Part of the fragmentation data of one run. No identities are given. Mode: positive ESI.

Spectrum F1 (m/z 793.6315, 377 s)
250.163,100|221.158,59|266.160,28|236.146,25|251.166,18|406.322,16|178.100,12|206.134,11|80.987,10|164.083,10

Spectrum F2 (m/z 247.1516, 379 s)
124.061,100|120.054,18|154.052,15|148.064,15|165.092,11|107.033,6|125.060,4

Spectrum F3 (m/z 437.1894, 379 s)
437.188,100|435.301,14|229.138,6|303.109,6|183.128,4|326.200,4|211.127,4

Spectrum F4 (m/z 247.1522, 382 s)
124.061,100|148.063,23|154.052,17|120.054,13|165.091,10|107.032,9|125.066,4|189.093,4|98.032,4|103.028,3

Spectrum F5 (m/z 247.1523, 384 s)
124.061,100|148.065,24|120.055,22|154.051,17|107.032,9|172.093,6|217.118,4|165.092,4|125.064,4|245.115,4

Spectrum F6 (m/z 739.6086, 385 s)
381.290,100|382.292,25|644.010,10|564.507,7|385.225,6|194.985,4|383.298,4|603.534,4|198.955,2

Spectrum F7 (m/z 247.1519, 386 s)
124.061,100|148.063,30|120.054,20|154.050,12|125.064,8|107.033,8|165.093,6|70.031,5|98.020,5|103.025,4

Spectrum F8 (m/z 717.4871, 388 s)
194.984,100|577.519,42|578.521,20|523.472,14|575.509,7|123.093,5|95.056,4|524.465,4|605.378,4|545.451,4

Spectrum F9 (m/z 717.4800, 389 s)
194.984,100|577.517,49|578.524,17|523.468,13|524.470,9|575.504,8|545.452,6|109.072,5|123.090,4|176.974,4

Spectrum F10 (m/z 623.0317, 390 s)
623.032,100|540.004,96|477.985,35|558.015,28|475.990,22|393.963,19|455.983,18|413.971,14|415.967,12|331.944,11

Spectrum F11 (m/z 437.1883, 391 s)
437.188,100|229.135,6|114.101,5|435.336,5|435.192,4|303.107,4

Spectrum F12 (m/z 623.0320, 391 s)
623.032,100|540.004,97|477.986,38|558.016,29|393.964,24|475.991,21|455.982,19|413.971,16|415.967,15|331.945,11

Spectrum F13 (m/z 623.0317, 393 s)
540.004,100|623.032,99|477.985,39|558.015,34|455.983,22|475.990,22|393.965,21|413.971,16|415.966,15|331.944,13

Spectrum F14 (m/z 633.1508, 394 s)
633.151,100|357.060,5|355.059,3|223.047,3|358.061,3|225.030,2|224.048,2|356.054,1|631.491,1|300.046,1

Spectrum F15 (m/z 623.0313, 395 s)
623.031,100|540.004,94|477.985,41|558.014,31|475.990,21|393.964,20|455.983,19|413.970,13|415.966,12|541.006,11

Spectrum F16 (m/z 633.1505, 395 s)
633.150,100|357.059,5|286.994,3|356.060,3|223.046,2|355.066,2|301.053,2|284.998,2|300.052,1|286.001,1

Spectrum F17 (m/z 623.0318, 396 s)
623.031,100|540.004,100|477.985,36|558.015,31|393.964,21|475.990,21|455.983,20|415.966,14|331.943,12|413.970,12

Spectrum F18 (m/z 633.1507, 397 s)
633.150,100|357.062,6|223.047,3|286.997,3|299.051,2|356.059,2|355.067,2|358.059,2|301.048,2|225.038,2

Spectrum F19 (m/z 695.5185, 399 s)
306.087,100|523.467,93|524.473,42|278.090,42|260.080,31|288.077,21|262.093,20|232.081,17|307.087,17|299.244,17

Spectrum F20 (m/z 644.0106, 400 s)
283.251,100|255.217,29|311.285,23|284.254,23|642.425,21|640.588,14|312.287,10|641.591,10|644.016,8|523.470,7

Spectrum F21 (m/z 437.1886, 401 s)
437.187,100|229.140,7|326.198,3|393.296,3|109.037,3|167.097,3

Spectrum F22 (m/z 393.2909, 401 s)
393.290,100|391.273,28|149.001,28|391.186,8|391.326,4|263.146,4

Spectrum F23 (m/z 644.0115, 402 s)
283.250,100|311.285,33|642.424,29|284.254,22|255.218,20|644.010,17|641.590,14|256.221,8|312.287,7|640.592,7

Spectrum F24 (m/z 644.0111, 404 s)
283.250,100|311.287,51|255.218,43|644.008,26|641.591,20|640.586,20|284.253,19|312.286,15|642.428,10|256.221,10

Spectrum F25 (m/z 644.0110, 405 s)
283.251,100|255.218,37|311.284,26|284.254,25|640.590,21|641.588,19|644.012,18|312.288,15|285.254,10|256.217,9

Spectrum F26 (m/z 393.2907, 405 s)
149.000,100|393.291,53|391.274,24|391.201,5|333.157,5|121.003,5

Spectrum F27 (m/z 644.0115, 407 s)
283.251,100|284.253,37|311.285,37|255.219,35|640.587,24|641.589,14|644.010,12|256.223,9|312.286,9|495.295,6

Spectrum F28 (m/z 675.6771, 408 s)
338.332,100|321.307,36|339.336,27|303.294,27|149.111,18|135.093,14|111.089,14|322.309,13|128.081,12|198.167,12

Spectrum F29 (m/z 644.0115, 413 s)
283.251,100|255.218,40|311.285,34|284.255,29|640.587,20|644.005,15|641.593,13|534.341,11|523.470,7|312.290,7

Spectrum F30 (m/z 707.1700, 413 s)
707.171,100|194.984,9|565.521,5|357.059,4|563.502,4|355.062,4|223.047,3|537.489,3|361.020,2|356.063,2

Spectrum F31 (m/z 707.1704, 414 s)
707.170,100|357.059,5|194.984,4|355.061,4|301.047,2|356.064,2|359.020,2|224.051,2|563.505,2|299.050,2

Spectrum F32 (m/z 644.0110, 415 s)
283.251,100|311.284,27|255.217,25|534.340,25|284.255,22|640.584,17|641.595,14|644.020,12|535.343,8|256.222,6

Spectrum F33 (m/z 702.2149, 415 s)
355.062,100|299.051,51|223.047,44|359.020,40|194.984,36|356.061,32|284.999,27|225.028,25|371.093,24|357.059,21

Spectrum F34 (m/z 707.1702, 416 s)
707.170,100|194.984,6|357.057,5|355.061,4|356.062,3|223.046,3|361.018,3|299.051,2|431.084,2|285.000,2

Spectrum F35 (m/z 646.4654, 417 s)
646.465,100|534.337,7|535.342,3|644.007,2|422.212,1|194.985,1|523.477,1|551.500,1|644.452,1

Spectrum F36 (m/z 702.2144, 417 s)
355.061,100|194.984,67|299.050,44|359.020,42|284.998,35|223.046,34|357.061,25|429.083,23|356.062,21|360.022,16

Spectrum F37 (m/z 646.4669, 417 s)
646.466,100|534.338,8|535.341,4|422.209,2|644.017,1|517.314,1|523.472,1|536.349,1|524.470,1|404.196,1

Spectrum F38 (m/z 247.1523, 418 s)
124.061,100|148.064,30|107.031,11|125.066,7|165.091,6|83.028,6|120.055,6|189.095,5|154.053,3|98.032,2

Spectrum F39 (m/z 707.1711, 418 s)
707.170,100|194.984,24|537.482,12|563.502,10|565.516,7|646.471,7|357.057,6|195.991,6|704.456,5|647.469,5

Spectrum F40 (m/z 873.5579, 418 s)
873.559,100|194.983,3|646.465,2|647.463,1|509.445,1

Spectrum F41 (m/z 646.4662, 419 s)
646.466,100|534.338,10|535.341,2|422.213,2|644.010,2|517.310,1|194.984,1|536.348,1|404.199,1|519.319,1

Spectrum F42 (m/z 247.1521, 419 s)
124.061,100|148.064,35|120.054,11|125.064,9|165.093,6|154.051,6|107.032,4|83.028,3|189.098,2|172.091,2

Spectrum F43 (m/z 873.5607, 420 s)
873.560,100|646.468,1

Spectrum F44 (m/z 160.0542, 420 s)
130.040,100|132.054,25|143.049,24|160.054,22|115.027,19|142.041,15|117.029,12|131.044,9|133.060,5

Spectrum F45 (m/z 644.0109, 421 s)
283.252,100|534.339,42|311.286,36|255.217,29|284.254,25|641.591,18|640.586,14|535.348,13|312.288,10|256.221,7

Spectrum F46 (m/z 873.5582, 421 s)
873.559,100|194.985,5|703.460,3|646.457,3|647.456,2|120.939,2

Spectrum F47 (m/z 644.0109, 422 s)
283.250,100|255.219,40|284.254,30|311.283,28|534.341,25|644.011,18|641.588,14|312.289,13|640.587,11|535.339,8

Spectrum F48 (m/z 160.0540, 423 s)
130.040,100|160.054,27|143.048,25|115.027,24|117.030,17|132.055,16|142.041,14|158.037,7|103.025,6|131.042,6

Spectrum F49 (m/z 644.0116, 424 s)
283.251,100|311.285,37|255.218,30|284.256,24|640.585,19|641.595,14|534.331,14|644.015,12|312.287,10|285.254,6

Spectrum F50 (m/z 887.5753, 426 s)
887.575,100|194.984,2|717.467,1|739.452,1|190.881,1|524.474,1|725.424,1

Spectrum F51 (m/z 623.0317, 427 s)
540.004,100|623.032,93|477.985,36|558.015,29|475.990,24|393.964,22|455.983,19|415.966,16|413.971,15|331.944,12

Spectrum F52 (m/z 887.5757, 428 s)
887.575,100|194.983,1|717.468,1|524.462,1

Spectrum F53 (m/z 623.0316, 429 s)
540.004,100|623.031,99|477.986,37|558.015,31|393.964,22|475.990,22|455.983,20|415.967,14|413.970,13|331.945,13

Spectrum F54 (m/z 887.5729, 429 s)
887.574,100|194.987,2|717.462,2|718.466,1|190.886,1|523.459,1

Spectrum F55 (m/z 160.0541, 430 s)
130.041,100|160.054,50|143.050,34|132.055,31|115.027,25|117.032,9|131.043,8|118.039,7|142.042,4

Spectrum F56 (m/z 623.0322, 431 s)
623.031,100|540.004,98|477.986,37|558.014,31|393.964,21|475.989,21|455.983,17|415.966,13|413.971,13|331.945,11

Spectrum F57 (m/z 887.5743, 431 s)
887.576,100|194.985,3|645.343,1

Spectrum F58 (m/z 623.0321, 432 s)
623.031,100|540.004,100|477.985,37|558.015,32|475.990,22|393.964,20|455.983,18|413.970,14|415.966,12|331.944,11

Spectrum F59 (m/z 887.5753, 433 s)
887.575,100|717.467,4|194.984,3|725.431,3|190.882,3|236.927,2

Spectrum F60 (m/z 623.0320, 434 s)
540.004,100|623.031,98|477.985,37|558.015,32|393.963,22|475.990,21|455.983,17|413.970,13|415.967,13|331.944,11

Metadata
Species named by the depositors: Skin microbe isolates
MS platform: impact HD
Extract: SPE HLB, 100% MeOH elution
Material: culture extract of skin isolate
Medium: TSB
Setting: human skin isolate
Dataset: Human Skin Microbiome Isolates
